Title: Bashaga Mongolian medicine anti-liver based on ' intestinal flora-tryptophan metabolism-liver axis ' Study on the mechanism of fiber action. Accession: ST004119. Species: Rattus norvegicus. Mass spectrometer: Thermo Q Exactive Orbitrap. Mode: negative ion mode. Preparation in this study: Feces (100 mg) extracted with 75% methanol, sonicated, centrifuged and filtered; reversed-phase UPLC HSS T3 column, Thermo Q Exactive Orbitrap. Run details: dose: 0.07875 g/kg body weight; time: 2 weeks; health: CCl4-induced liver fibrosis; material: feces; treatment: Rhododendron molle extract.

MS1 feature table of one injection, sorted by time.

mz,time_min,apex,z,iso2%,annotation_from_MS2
373.169,4.64,7.2e5,1,-,
915.492,4.64,6.4e5,1,-,
377.200,4.64,5.8e5,1,-,
363.217,4.67,5.8e6,1,-,
501.322,4.67,4.7e6,1,-,
487.306,4.67,4.4e6,1,-,
405.264,4.67,3.1e6,1,-,
565.247,4.67,6.8e5,-,-,
473.327,4.71,2.8e6,1,6,
291.124,4.74,3.0e6,1,-,
287.223,4.74,1.8e6,1,-,
567.299,4.74,1.4e6,1,-,
500.297,4.74,9.1e5,1,-,
671.275,4.78,1.6e6,1,9,
229.144,4.81,1.1e7,1,-,
503.338,4.81,5.0e6,1,6,
225.149,4.81,1.8e6,-,-,
331.249,4.85,4.6e6,1,2,
526.321,4.85,8.9e5,1,-,
489.322,4.89,5.4e6,1,-,
375.185,4.89,4.8e6,1,4,
539.304,4.89,6.9e5,-,-,
453.286,4.92,2.0e7,1,5,
407.280,4.92,1.2e7,1,4,
815.567,4.92,1.5e6,1,-,
475.268,4.92,1.4e6,-,-,
517.317,4.92,1.2e6,1,-,
471.311,4.96,8.5e6,1,-,
451.270,4.96,1.4e6,1,-,
327.217,4.96,9.3e5,1,-,
521.348,4.99,1.4e6,1,-,
387.286,4.99,6.4e5,-,-,
197.807,5.07,1.1e6,-,-,
195.810,5.07,9.5e5,-,-,
199.804,5.07,5.9e5,-,-,
343.072,5.10,5.4e6,1,-,
551.268,5.18,3.7e6,1,-,
421.260,5.18,3.4e6,1,3,
579.263,5.18,1.9e6,1,-,
377.200,5.18,1.2e6,1,-,
313.238,5.18,1.0e6,1,-,
499.307,5.18,7.0e5,1,-,
484.303,5.25,6.2e6,1,4,
467.313,5.25,1.6e6,1,-,
421.307,5.25,1.0e6,1,-,
387.254,5.25,9.4e5,1,-,
122.893,5.25,8.6e5,-,-,
241.899,5.25,7.8e5,-,-,
433.259,5.25,7.1e5,1,-,
457.283,5.25,6.2e5,-,-,
473.327,5.28,5.8e6,1,6,
487.307,5.28,2.6e6,1,-,
221.081,5.28,2.2e6,1,-,
168.886,5.28,8.9e5,-,-,
475.307,5.28,7.9e5,1,-,
515.301,5.32,4.0e6,1,-,
593.334,5.32,1.0e6,1,-,
389.270,5.32,9.1e5,1,-,
498.289,5.32,6.9e5,1,-,
487.343,5.36,9.6e6,1,6,
501.322,5.36,7.3e6,1,-,
463.307,5.36,7.7e5,1,-,
207.102,5.36,6.5e5,-,-,
329.233,5.39,2.5e6,1,2,
407.280,5.47,4.1e6,-,-,
451.270,5.47,3.0e6,1,-,
193.086,5.47,1.7e6,1,-,
146.965,5.50,4.0e6,-,-,
377.200,5.50,1.6e6,1,5,
465.322,5.50,9.1e5,1,-,
132.867,5.50,7.2e5,-,-,
423.206,5.50,7.0e5,1,-,
498.282,5.54,1.6e6,1,-,
174.955,5.54,1.5e6,1,-,
596.323,5.54,1.0e6,1,-,
485.291,5.54,9.8e5,1,-,
539.305,5.61,9.0e6,1,4,
499.306,5.61,1.5e6,1,-,
567.299,5.61,6.6e5,1,-,
437.290,5.64,1.0e8,1,4,
391.285,5.64,7.7e7,1,3,
783.577,5.64,3.5e7,1,15,
459.273,5.64,5.5e6,1,-,
537.216,5.64,3.0e6,1,10,
473.327,5.64,2.4e6,1,-,
883.502,5.64,1.9e6,1,36,
521.243,5.64,1.4e6,1,21,
421.190,5.64,1.4e6,1,35,
805.559,5.64,1.3e6,1,-,
498.318,5.64,1.1e6,1,37,
867.530,5.64,9.6e5,1,-,
293.179,5.64,8.9e5,-,-,
781.562,5.64,8.4e5,1,-,
449.327,5.64,8.2e5,1,-,
477.322,5.64,7.9e5,-,-,
165.018,5.64,6.9e5,-,-,
475.246,5.64,6.9e5,-,-,
551.304,5.64,6.3e5,1,-,
926.482,5.64,6.0e5,1,17,
359.190,5.68,3.8e7,1,4,
315.254,5.68,4.9e6,1,-,
381.172,5.68,2.2e6,1,-,
371.949,5.68,1.2e6,-,-,
393.195,5.68,9.5e5,-,-,
497.349,5.68,8.2e5,1,-,
721.429,5.68,6.6e5,-,-,
257.176,5.71,1.2e6,-,-,
471.311,5.75,1.0e7,1,-,
486.318,5.75,2.6e6,1,-,
448.306,5.75,8.3e5,1,-,
469.329,5.75,6.1e5,-,-,
595.350,5.78,2.9e7,1,7,
537.289,5.78,1.0e7,1,-,
658.345,5.78,1.8e6,1,-,
617.331,5.78,1.6e6,1,-,
553.320,5.78,8.1e5,1,-,
631.326,5.78,6.5e5,1,19,
504.369,5.82,1.3e6,1,-,
497.294,5.82,1.1e6,1,-,
122.893,5.82,7.3e5,-,-,
538.354,5.86,1.5e6,1,10,
407.211,5.86,6.8e5,1,-,
349.215,5.89,6.7e5,-,-,
499.306,5.93,1.1e7,1,5,
407.280,5.93,2.6e6,1,5,
309.171,5.93,7.1e5,-,-,
435.275,5.96,3.4e7,1,4,
389.270,5.96,1.9e7,1,-,
293.176,5.96,4.1e6,1,-,
457.257,5.96,1.8e6,1,-,
779.546,5.96,1.3e6,1,-,
236.105,5.96,1.0e6,-,-,
425.246,5.96,7.5e5,1,29,
452.265,5.96,6.8e5,1,-,
221.154,5.96,6.2e5,-,-,
554.348,6.00,1.1e6,1,10,
311.223,6.03,5.8e5,1,-,
313.238,6.07,4.7e6,1,3,
580.328,6.07,9.9e5,1,12,
465.322,6.07,8.4e5,1,-,
387.254,6.07,7.6e5,1,-,
485.327,6.11,6.0e6,1,-,
482.287,6.11,3.0e6,1,-,
415.318,6.11,9.8e5,-,-,
501.322,6.14,6.2e5,1,-,
437.291,6.18,6.0e6,1,4,
459.273,6.18,2.8e6,1,4,C25H40NaO6-
495.278,6.18,1.3e6,1,-,
495.333,6.18,7.1e5,1,-,
309.171,6.21,4.2e6,1,-,
187.860,6.21,3.6e6,1,62,
141.867,6.21,3.0e6,1,63,
168.835,6.21,2.1e6,-,-,
197.851,6.21,1.6e6,1,42,
172.829,6.21,1.5e6,1,41,
449.327,6.21,1.3e6,1,-,
195.854,6.21,1.2e6,-,-,
505.354,6.21,8.6e5,1,-,
164.835,6.21,7.3e5,-,-,
391.285,6.25,8.6e7,1,4,
473.327,6.25,2.8e7,1,5,
783.577,6.25,8.4e6,1,15,
146.965,6.25,3.4e6,-,-,
170.832,6.25,2.9e6,-,-,
160.841,6.25,2.2e6,1,101,
315.254,6.25,2.1e6,-,-,
536.322,6.25,1.9e6,1,-,
427.262,6.25,1.6e6,1,33,
491.210,6.25,1.5e6,1,-,
132.867,6.25,9.0e5,-,-,
541.315,6.25,6.8e5,1,-,
521.243,6.25,6.8e5,1,-,
558.305,6.25,6.6e5,1,-,
865.618,6.25,6.2e5,-,-,
424.247,6.28,3.2e6,1,-,
645.494,6.28,2.3e6,1,9,
805.559,6.28,1.5e6,1,18,
391.259,6.28,5.9e5,1,-,
487.343,6.32,1.5e6,-,-,
197.807,6.32,1.4e6,-,-,
199.804,6.32,6.8e5,-,-,
195.810,6.36,1.1e6,-,-,
485.327,6.39,3.4e6,1,-,
377.270,6.39,1.1e6,-,-,
214.879,6.43,3.1e6,-,-,
122.893,6.43,1.4e6,-,-,
168.886,6.43,1.2e6,-,-,
389.200,6.43,1.1e6,1,-,
580.328,6.43,1.1e6,1,-,
216.876,6.43,9.7e5,-,-,
146.937,6.43,9.7e5,-,-,
190.928,6.43,7.1e5,-,-,
321.207,6.50,2.5e6,1,-,
596.323,6.50,1.4e6,1,11,
311.223,6.54,1.2e6,-,-,
239.128,6.57,2.4e6,1,-,
195.138,6.57,2.3e6,1,-,
116.927,6.57,9.2e5,-,-,
305.176,6.57,5.8e5,-,-,
523.309,6.61,9.5e5,1,4,
313.238,6.68,3.0e6,1,3,
503.338,6.68,6.1e5,1,-,
447.312,6.68,5.8e5,1,-,
455.317,6.72,1.0e6,1,-,
484.302,6.75,6.6e5,1,-,
457.332,6.79,2.8e7,1,5,
438.262,6.79,1.1e7,1,3,
389.270,6.79,6.1e6,1,3,
525.320,6.79,1.6e6,1,6,
487.343,6.79,1.2e6,1,-,
535.273,6.82,1.2e7,1,4,
471.311,6.82,7.0e6,1,-,
141.867,6.90,2.2e6,-,-,
505.354,6.90,1.1e6,1,-,
445.296,6.90,6.7e5,1,-,
241.899,6.93,1.4e6,-,-,
279.233,7.01,1.1e6,1,-,
195.905,7.01,8.2e5,-,-,
315.254,7.04,2.0e6,1,-,
243.899,7.04,8.3e5,-,-,
453.301,7.08,1.2e6,-,-,
335.223,7.08,9.8e5,-,-,
564.331,7.08,7.1e5,1,-,
285.207,7.11,1.8e6,-,-,
116.927,7.11,1.6e6,-,-,
479.301,7.11,1.4e6,-,-,
526.315,7.11,7.3e5,-,-,
433.296,7.11,7.1e5,-,-,
849.623,7.19,1.2e7,1,-,
476.278,7.19,2.7e6,1,-,
485.327,7.19,2.2e6,1,-,
457.332,7.19,2.1e6,1,-,
391.285,7.22,5.4e8,1,4,
783.577,7.22,2.9e8,1,15,
437.290,7.22,4.0e7,1,5,
805.559,7.22,2.0e7,1,14,
427.262,7.22,1.1e7,1,31,
836.488,7.22,8.2e6,-,-,
491.210,7.22,7.9e6,1,9,
837.494,7.22,7.6e6,1,13,
459.273,7.22,5.6e6,1,5,
449.327,7.22,4.1e6,1,-,
580.328,7.22,3.3e6,1,-,
289.181,7.22,3.3e6,1,-,
821.533,7.22,2.1e6,1,-,
293.179,7.22,1.8e6,1,-,
339.200,7.22,1.5e6,1,-,
534.192,7.22,1.4e6,1,8,
841.619,7.22,9.8e5,-,-,
515.304,7.22,9.5e5,1,-,
877.620,7.22,9.1e5,-,-,
265.148,7.22,9.1e5,-,-,
878.621,7.22,8.4e5,-,-,
391.488,7.22,8.0e5,-,-,
972.619,7.22,7.8e5,1,-,
641.463,7.22,6.8e5,1,-,
537.289,7.22,6.6e5,-,-,
474.208,7.22,6.6e5,-,-,
325.184,7.22,5.9e5,-,-,
307.191,7.25,2.9e7,1,2,
521.294,7.25,3.0e6,1,-,
391.307,7.25,2.1e6,-,-,
505.239,7.25,1.0e6,-,-,
337.205,7.25,9.2e5,-,-,
391.216,7.25,8.5e5,-,-,
863.603,7.25,8.3e5,-,-,
454.281,7.25,7.9e5,-,-,
867.530,7.25,7.6e5,1,-,
481.181,7.25,6.9e5,-,-,
532.213,7.25,6.5e5,-,-,
165.018,7.25,6.3e5,-,-,
475.247,7.25,6.3e5,-,-,
377.200,7.25,5.9e5,-,-,
781.561,7.29,1.0e7,1,-,
523.309,7.29,2.7e6,1,-,
476.263,7.29,2.6e6,1,-,
471.311,7.29,1.5e6,1,-,
449.244,7.29,1.3e6,1,28,
389.270,7.32,3.9e7,1,-,
315.254,7.32,3.6e6,1,-,
162.838,7.32,1.8e6,-,-,
803.544,7.32,1.5e6,-,-,
564.330,7.32,1.5e6,1,-,
425.246,7.32,1.4e6,-,-,
132.867,7.32,1.1e6,-,-,
457.257,7.32,9.0e5,-,-,
435.275,7.32,8.3e5,1,-,
134.864,7.32,6.7e5,-,-,
489.194,7.32,6.2e5,-,-,
516.150,7.32,6.0e5,-,-,
461.327,7.36,2.2e6,1,-,
141.867,7.36,2.1e6,1,-,
189.857,7.36,1.6e6,-,-,
214.879,7.39,1.7e6,-,-,
172.829,7.39,8.1e5,-,-,
168.886,7.39,7.6e5,-,-,
197.851,7.39,7.6e5,1,-,
195.854,7.39,6.6e5,-,-,
504.369,7.47,1.2e6,1,-,
457.333,7.47,8.7e5,1,-,
415.281,7.47,7.8e5,-,-,
847.608,7.47,6.3e5,1,-,
309.207,7.47,6.0e5,1,-,
455.317,7.50,2.9e7,1,3,
197.807,7.50,1.4e6,-,-,
195.810,7.50,1.1e6,-,-,
473.327,7.50,1.1e6,1,-,
489.322,7.50,1.0e6,1,-,
535.273,7.50,7.9e5,1,-,
199.804,7.50,6.9e5,-,-,
616.158,7.50,6.0e5,1,90,
538.354,7.54,2.3e6,1,8,
540.331,7.58,1.6e6,1,-,
460.284,7.58,6.4e5,1,-,
241.899,7.61,8.1e5,-,-,
115.919,7.61,7.7e5,-,-,
349.238,7.65,4.9e6,1,-,
433.332,7.65,1.8e6,1,5,
174.955,7.65,8.9e5,1,-,
122.893,7.65,8.8e5,-,-,
452.278,7.68,1.9e7,1,4,
461.327,7.68,1.2e6,1,-,
146.938,7.68,8.8e5,-,-,
520.265,7.68,8.2e5,-,-,
190.928,7.68,6.4e5,-,-,
552.203,7.68,6.2e5,-,-,
311.223,7.72,6.4e6,1,2,
481.354,7.72,5.9e5,1,-,
271.228,7.83,4.0e6,1,1,
499.274,7.83,6.3e5,1,-,
540.331,7.86,2.2e7,1,5,
557.320,7.86,1.6e6,1,6,
480.309,7.86,9.2e5,1,-,
608.318,7.86,8.6e5,1,-,
530.302,7.86,7.1e5,1,29,
309.207,7.90,2.2e6,1,2,
243.899,7.94,1.1e6,-,-,
523.312,7.97,9.7e5,1,-,
449.327,8.01,5.5e6,1,4,
295.228,8.01,1.8e6,1,-,
566.346,8.01,9.8e5,1,-,
481.354,8.01,8.8e5,1,-,
132.867,8.01,6.3e5,-,-,
455.317,8.08,1.2e7,1,-,
373.205,8.08,8.7e6,1,3,
478.294,8.08,4.0e6,1,4,
483.312,8.08,1.4e6,1,-,
537.289,8.12,1.6e6,1,-,
436.283,8.16,9.7e6,1,3,
457.333,8.23,2.8e6,1,-,
566.346,8.26,6.4e6,1,6,
363.254,8.26,5.4e6,1,-,
243.196,8.26,5.8e5,-,-,
233.154,8.30,1.9e6,1,-,
422.108,8.30,8.3e5,1,63,
524.336,8.33,1.1e6,1,-,
602.179,8.33,6.4e5,1,93,
132.867,8.33,5.8e5,-,-,
526.352,8.37,5.9e5,1,-,
375.254,8.41,7.0e5,1,-,
313.238,8.44,3.6e6,1,-,
453.301,8.44,1.1e6,1,-,
466.294,8.48,7.9e5,1,-,
297.243,8.52,2.3e7,1,2,
462.299,8.52,4.0e6,1,-,
328.249,8.52,1.4e6,1,-,
397.168,8.52,1.3e6,1,12,
365.231,8.52,7.5e5,1,-,
485.327,8.52,7.2e5,1,-,
407.317,8.62,4.8e6,1,4,
136.890,8.70,1.1e6,-,-,
554.346,8.70,8.5e5,1,-,
385.275,8.77,6.7e5,1,-,
377.270,8.84,1.4e7,1,3,
457.332,8.84,1.5e6,1,-,
349.275,8.84,9.4e5,-,-,
407.317,8.88,3.3e6,1,4,
375.254,8.88,7.3e5,1,-,
471.348,8.91,8.8e5,1,-,
399.253,8.91,7.6e5,1,-,
432.279,8.95,2.9e6,1,-,
537.327,8.95,2.4e6,1,8,
361.275,8.95,1.1e6,1,-,
480.310,8.95,9.9e5,1,-,
339.254,8.95,9.3e5,1,-,
279.233,8.95,8.3e5,1,-,
257.212,8.99,8.8e5,1,-,
299.095,8.99,8.4e5,-,-,
328.098,8.99,5.8e5,-,-,
563.343,9.02,1.5e6,1,-,
342.265,9.09,1.2e6,1,-,
424.124,9.09,9.6e5,-,-,
477.358,9.09,8.3e5,1,-,
271.228,9.09,7.6e5,1,-,
426.121,9.09,6.5e5,1,15,
265.148,9.13,2.7e6,1,5,
475.215,9.13,2.6e6,-,-,
117.927,9.13,1.0e6,-,-,
375.290,9.13,7.6e5,-,-,
421.296,9.13,7.2e5,-,-,
